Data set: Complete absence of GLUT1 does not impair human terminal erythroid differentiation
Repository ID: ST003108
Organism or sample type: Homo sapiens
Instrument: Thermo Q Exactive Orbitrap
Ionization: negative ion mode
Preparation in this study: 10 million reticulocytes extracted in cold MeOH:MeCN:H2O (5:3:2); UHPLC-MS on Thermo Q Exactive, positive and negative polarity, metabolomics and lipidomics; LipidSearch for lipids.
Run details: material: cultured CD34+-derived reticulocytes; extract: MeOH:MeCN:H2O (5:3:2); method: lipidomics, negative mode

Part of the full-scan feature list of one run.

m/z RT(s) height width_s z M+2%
750.4056 158 5.8e4 5 - -
215.0093 158 3.9e4 43 - -
687.4093 158 3.6e4 7 - -
676.4185 158 3.5e4 15 - -
844.4971 158 3.5e4 10 - -
608.3937 159 1.8e5 5 1 -
638.4043 159 1.4e5 2 1 -
708.4457 159 1.2e5 5 1 -
636.3878 159 9.7e4 4 - -
744.4452 159 8.9e4 4 - -
610.4092 159 8.3e4 2 - -
724.4778 159 7.3e4 2 - -
604.3621 159 7.1e4 4 - -
412.3429 159 4.7e4 3 - -
650.4046 159 4.3e4 7 - -
225.1489 159 3.1e4 3 - -
804.5031 160 6.4e4 9 1 -
506.3246 160 5.1e4 2 - -
240.0584 160 4.9e4 3 - -
667.4217 160 4.6e4 2 - -
763.4015 160 3.1e4 2 - -
217.8777 160 1.7e5 18 - -
499.3640 160 1.0e5 4 - -
241.0560 160 4.2e4 7 - -
831.5225 160 4.0e4 14 - -
660.4243 160 3.8e4 9 - -
646.4096 160 3.4e4 10 - -
664.4198 160 3.0e4 7 - -
151.0501 160 2.4e4 11 - -
173.0445 160 2.2e4 6 - -
198.9036 161 1.5e5 18 - -
515.3738 161 1.2e5 2 - -
722.4616 161 1.0e5 3 1 -
200.8582 161 7.3e4 18 - -
269.1507 161 5.2e4 117 - -
548.3350 161 5.2e4 2 - -
375.1813 161 4.8e4 41 - -
922.6029 161 4.3e4 9 - -
353.3060 161 4.1e4 10 - -
871.4737 161 4.0e4 2 - -
